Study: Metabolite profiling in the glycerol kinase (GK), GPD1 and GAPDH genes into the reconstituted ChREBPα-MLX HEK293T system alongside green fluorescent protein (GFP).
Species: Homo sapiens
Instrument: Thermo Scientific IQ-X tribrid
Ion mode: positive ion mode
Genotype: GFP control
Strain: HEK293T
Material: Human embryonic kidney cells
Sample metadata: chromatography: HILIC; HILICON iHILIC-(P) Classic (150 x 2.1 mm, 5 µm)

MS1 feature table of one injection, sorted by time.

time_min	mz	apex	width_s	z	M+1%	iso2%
10.09	451.150	9.7e4	13	-	-	-
10.09	492.195	5.8e4	6	-	-	-
10.09	621.571	4.7e4	9	-	-	-
10.09	134.118	4.2e4	12	-	-	-
10.09	414.101	3.7e4	8	-	-	-
10.09	265.158	3.7e4	14	-	-	-
10.12	710.080	1.9e5	9	-	-	-
10.12	710.223	1.3e5	9	-	-	-
10.12	709.793	1.2e5	9	-	-	-
10.12	372.036	1.1e5	8	-	-	-
10.12	828.091	1.1e5	8	-	-	-
10.12	310.202	7.5e4	180	-	-	-
10.12	621.320	7.4e4	8	-	-	-
10.12	827.924	7.0e4	9	3	101	-
10.12	710.366	6.9e4	11	-	-	-
10.12	710.509	3.8e4	13	-	-	-
10.14	709.936	1.8e5	8	-	-	-
10.14	239.139	1.6e5	98	1	15	-
10.14	310.009	8.8e4	8	-	-	-
10.14	828.425	6.8e4	11	-	-	-
10.14	621.446	6.2e4	8	-	-	-
10.14	400.245	4.6e4	70	-	-	-
10.14	292.983	4.3e4	8	-	-	-
10.14	709.650	4.0e4	8	1	62	-
10.14	621.195	3.8e4	8	2	83	-
10.17	606.086	5.3e5	9	1	18	5
10.17	547.973	4.0e5	9	1	25	16
10.17	523.973	3.7e5	9	1	15	-
10.17	990.915	1.5e5	6	1	34	27
10.17	97.991	1.3e5	19	-	-	-
10.17	139.018	9.3e4	20	-	-	-
10.17	968.946	6.5e4	6	-	-	-
10.17	928.001	6.4e4	8	-	-	-
10.17	544.903	6.1e4	11	1	25	-
10.17	604.923	5.2e4	11	-	-	-
10.17	563.951	4.3e4	8	-	-	-
10.17	949.972	4.0e4	6	-	-	-
10.17	528.928	3.9e4	11	-	-	-
10.17	240.160	3.6e4	151	-	-	-
10.20	522.932	1.1e5	11	1	10	-
10.22	340.064	7.0e4	13	-	-	-
10.27	969.337	4.6e4	13	-	-	-
10.27	969.194	4.3e4	9	-	-	-
10.27	425.141	4.2e4	6	-	-	-
10.27	104.111	4.0e4	9	-	-	-
10.27	969.050	3.9e4	11	-	-	-
10.30	250.051	2.0e5	13	-	-	-
10.30	188.116	1.7e5	8	-	-	-
10.30	194.118	1.3e5	315	-	-	-
10.30	194.154	1.2e5	145	-	-	-
10.30	117.066	5.9e4	180	-	-	-
10.30	114.068	5.1e4	27	-	-	-
10.33	188.176	2.7e5	11	1	10	-
10.33	156.077	1.9e5	9	-	-	-
10.33	162.113	1.6e5	6	-	-	-
10.33	375.225	1.0e5	8	-	-	-
10.33	266.056	7.0e4	11	-	-	-
10.33	234.078	6.7e4	9	-	-	-
10.33	226.144	5.1e4	313	-	-	-
10.33	968.908	3.6e4	8	-	-	-
10.33	277.095	3.6e4	11	-	-	-
10.35	199.181	4.1e5	406	1	12	-
10.35	171.138	2.0e5	402	-	-	-
10.35	99.055	1.9e5	182	-	-	-
10.35	190.108	1.7e5	84	1	9	-
10.35	76.076	1.7e5	13	-	-	-
10.35	88.076	1.4e5	367	-	-	-
10.35	212.165	1.3e5	312	1	15	-
10.35	202.181	1.1e5	315	1	13	-
10.35	95.061	1.1e5	315	-	-	-
10.35	349.119	9.6e4	38	1	15	-
10.35	609.940	6.8e4	8	-	-	-
10.35	250.082	6.0e4	11	-	-	-
10.35	587.970	5.1e4	8	-	-	-
10.35	241.155	4.8e4	178	-	-	-
10.35	125.107	4.2e4	313	-	-	-
10.35	127.087	4.1e4	186	-	-	-
10.35	788.678	3.7e4	5	3	151	-
10.35	421.174	3.7e4	11	-	-	-
10.35	250.988	3.5e4	16	-	-	-
10.38	306.077	1.7e5	14	-	-	-
10.38	243.027	1.0e5	9	-	-	-
10.38	251.167	9.3e4	22	-	-	-
10.38	228.110	7.1e4	9	-	-	-
10.38	845.300	6.0e4	6	-	-	-
10.38	340.020	4.8e4	13	-	-	-
10.38	251.175	4.6e4	11	-	-	-
10.38	788.879	4.6e4	8	-	-	-
10.38	400.942	4.2e4	8	-	-	-
10.38	185.092	3.7e4	381	-	-	-
10.41	228.113	8.2e4	86	-	-	-
10.41	344.050	4.9e4	8	-	-	-
10.41	101.107	4.6e4	28	-	-	-
10.41	788.946	4.4e4	8	-	-	-
10.41	229.098	4.3e4	38	-	-	-
10.43	378.960	1.5e5	9	-	-	-
10.43	718.956	5.1e4	9	-	-	-
10.43	702.981	5.0e4	11	-	-	-
10.43	362.986	4.6e4	13	-	-	-
10.43	845.155	4.3e4	20	-	-	-
